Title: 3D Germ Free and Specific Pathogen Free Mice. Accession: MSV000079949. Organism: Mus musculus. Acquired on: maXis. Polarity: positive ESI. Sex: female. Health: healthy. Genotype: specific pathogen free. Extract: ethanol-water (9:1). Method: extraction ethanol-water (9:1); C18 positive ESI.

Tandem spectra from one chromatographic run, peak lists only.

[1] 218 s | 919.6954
232.150[100] 423.163[86] 716.723[86] 384.194[78] 638.345[75] 862.450[72] 140.070[71] 809.335[68] 312.193[67] 850.959[67]

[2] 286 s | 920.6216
456.063[100] 586.454[97] 837.616[97] 464.511[94] 781.678[90] 770.100[84] 522.276[81] 541.766[79] 530.256[76] 844.170[76]

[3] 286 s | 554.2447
554.245[100] 484.257[22] 413.257[17] 519.238[16] 514.121[15] 177.105[15] 299.082[14] 378.062[14] 178.117[14] 133.985[14]

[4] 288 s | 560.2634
560.263[100] 558.233[20] 398.245[16] 181.071[11] 348.104[10] 438.690[10] 164.979[9] 194.931[9] 140.091[9] 557.242[9]

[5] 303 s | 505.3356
505.334[100] 335.979[16] 234.890[16] 263.006[16] 280.150[16] 211.092[15] 488.311[15] 158.105[15] 172.992[14] 125.095[14]

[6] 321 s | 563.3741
563.375[100] 447.245[16] 243.138[15] 338.008[14] 469.976[14] 501.204[13] 191.021[13] 285.190[13] 380.803[12] 320.028[12]

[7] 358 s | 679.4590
679.457[100] 291.071[14] 482.910[12] 372.716[11] 570.405[11] 523.271[11] 444.333[10] 489.516[10] 619.373[10] 393.062[9]

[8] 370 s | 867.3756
453.167[100] 454.170[31] 438.199[11] 437.188[10] 455.170[9] 269.160[9] 128.089[8] 231.127[8] 311.263[8] 257.098[7]

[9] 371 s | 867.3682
453.167[100] 454.168[25] 455.169[20] 654.817[9] 437.186[9] 306.167[6] 827.497[5] 452.512[5] 187.012[5] 258.963[4]

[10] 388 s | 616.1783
616.175[100] 527.210[35] 557.165[27] 614.175[14] 337.070[11] 431.686[11] 497.187[11] 269.034[10] 95.085[10] 528.211[10]

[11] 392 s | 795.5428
795.544[100] 300.296[13] 175.153[12] 636.372[12] 606.552[12] 564.349[11] 505.236[10] 548.263[10] 104.105[10] 483.258[10]

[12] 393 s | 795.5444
795.546[100] 656.528[13] 119.959[13] 117.100[12] 478.287[12] 590.384[12] 267.107[11] 741.309[11] 559.651[11] 316.146[10]

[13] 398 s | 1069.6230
544.338[100] 568.337[92] 569.346[32] 542.318[30] 543.318[26] 545.341[23] 546.347[23] 104.105[23] 520.340[21] 566.319[20]

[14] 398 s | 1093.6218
568.335[100] 569.347[54] 104.107[24] 591.325[23] 590.314[21] 522.333[20] 520.337[16] 616.176[15] 592.329[15] 531.249[13]

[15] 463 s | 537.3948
537.396[100] 260.162[21] 68.007[16] 299.309[13] 127.144[13] 480.816[13] 534.311[12] 323.266[11] 142.997[11] 84.080[11]

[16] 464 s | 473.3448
473.350[100] 202.053[14] 231.122[11] 321.232[11] 419.194[11] 137.077[10] 453.215[10] 389.060[10] 344.110[10] 272.166[9]

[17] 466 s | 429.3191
429.318[100] 325.320[12] 415.774[10] 137.098[9] 109.106[9] 152.109[9] 361.255[9] 326.164[9] 81.072[8] 127.113[8]

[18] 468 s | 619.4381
619.436[100] 343.217[26] 394.193[19] 366.300[19] 321.238[17] 497.557[15] 477.361[15] 557.151[14] 291.139[14] 293.256[14]

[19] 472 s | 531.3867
531.384[100] 143.016[16] 115.025[12] 144.019[12] 291.239[12] 427.184[12] 449.186[12] 169.198[12] 275.132[12] 164.930[11]

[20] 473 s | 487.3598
487.360[100] 210.111[13] 137.095[12] 365.126[11] 350.984[10] 235.128[10] 399.309[10] 424.259[9] 306.115[8] 219.035[8]

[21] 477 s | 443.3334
443.335[100] 157.102[14] 163.115[13] 231.984[12] 177.123[11] 165.176[11] 362.173[11] 182.089[10] 242.293[10] 151.135[9]

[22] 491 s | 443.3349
443.334[100] 231.179[11] 329.096[11] 184.150[10] 130.063[9] 312.295[9] 427.311[9] 107.087[9] 332.784[9] 196.007[8]

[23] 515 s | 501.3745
501.374[100] 389.852[11] 135.975[11] 195.064[10] 237.113[10] 174.083[10] 387.031[10] 441.208[10] 144.950[9] 456.355[9]

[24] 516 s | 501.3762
501.373[100] 195.128[12] 169.051[10] 194.978[10] 151.076[10] 499.310[9] 142.952[9] 469.373[9] 198.002[8] 210.033[8]

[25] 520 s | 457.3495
457.349[100] 121.101[19] 227.141[11] 97.062[11] 416.211[10] 428.672[10] 151.047[10] 187.047[10] 455.337[10] 228.232[9]

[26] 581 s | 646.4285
646.431[100] 586.401[33] 234.149[18] 241.111[15] 475.285[15] 280.156[13] 207.146[12] 292.117[11] 301.176[11] 80.948[10]

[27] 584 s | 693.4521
693.453[100] 505.354[15] 437.205[10] 335.178[9] 227.125[8] 420.818[8] 211.101[8] 691.449[7] 431.198[7] 365.236[7]

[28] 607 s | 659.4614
551.329[100] 495.265[75] 607.391[50] 439.203[31] 659.463[19] 599.436[9] 383.142[9] 334.125[8] 496.267[8] 547.329[7]

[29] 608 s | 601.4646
601.464[100] 371.172[13] 219.062[8] 295.060[8] 304.969[8] 415.231[8] 444.246[8] 122.072[8] 435.333[7] 158.090[7]

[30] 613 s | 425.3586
425.355[100] 385.179[15] 209.118[12] 324.334[12] 360.211[12] 170.994[11] 371.147[11] 366.201[11] 365.193[10] 298.672[10]

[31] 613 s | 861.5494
527.300[100] 415.174[96] 471.235[79] 581.235[50] 563.225[39] 528.300[37] 637.299[32] 731.413[28] 472.238[27] 780.549[25]

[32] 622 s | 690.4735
688.477[100] 687.445[40] 690.474[22] 686.439[16] 190.903[13] 647.013[12] 215.161[10] 450.983[10] 466.772[10] 206.142[10]

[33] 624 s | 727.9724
685.435[100] 686.436[56] 203.129[28] 685.524[18] 726.459[14] 727.973[14] 586.530[13] 687.435[11] 322.066[10] 117.090[10]

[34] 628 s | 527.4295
527.429[100] 190.903[33] 407.169[22] 297.064[18] 179.172[17] 509.423[17] 119.088[17] 121.099[16] 411.295[16] 346.045[15]

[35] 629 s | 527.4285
527.427[100] 401.286[12] 190.902[11] 160.003[11] 147.055[9] 357.073[9] 251.126[9] 273.131[9] 525.821[9] 184.892[9]

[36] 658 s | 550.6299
550.630[100] 371.164[16] 423.134[13] 97.064[13] 196.071[13] 509.408[13] 547.476[13] 83.961[12] 319.147[12] 104.009[11]

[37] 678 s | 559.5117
559.510[100] 283.064[30] 557.438[28] 188.973[25] 273.139[24] 216.917[23] 401.363[23] 176.024[22] 432.072[22] 226.080[22]

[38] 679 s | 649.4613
649.462[100] 647.435[58] 165.060[20] 461.353[15] 483.289[15] 294.127[15] 445.305[15] 226.093[14] 463.020[14] 288.999[14]

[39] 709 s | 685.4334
685.439[100] 276.930[25] 200.121[24] 198.994[21] 206.894[21] 373.225[21] 383.226[21] 350.981[20] 184.887[20] 518.564[19]

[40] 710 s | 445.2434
445.240[100] 341.194[26] 229.084[13] 442.317[13] 260.207[13] 400.239[12] 430.974[12] 173.131[12] 273.103[12] 107.048[11]

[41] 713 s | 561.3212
559.381[100] 561.322[67] 559.511[51] 559.301[25] 559.433[25] 158.960[25] 559.468[20] 478.241[17] 519.143[17] 90.976[16]

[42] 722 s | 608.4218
608.424[100] 282.315[34] 605.405[28] 417.236[19] 332.902[18] 319.213[17] 87.044[15] 283.321[15] 548.461[14] 474.831[13]

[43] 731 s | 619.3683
619.368[100] 262.253[22] 324.909[16] 461.214[16] 204.059[15] 515.336[15] 300.287[14] 359.256[14] 385.184[14] 588.888[13]

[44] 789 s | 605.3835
537.396[100] 538.397[37] 603.409[17] 539.398[16] 282.319[15] 435.329[12] 134.013[11] 479.314[10] 520.595[10] 331.202[9]

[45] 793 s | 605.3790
537.388[100] 538.393[55] 226.950[25] 200.949[17] 320.864[11] 603.534[11] 158.965[10] 462.528[9] 396.307[8] 539.394[8]
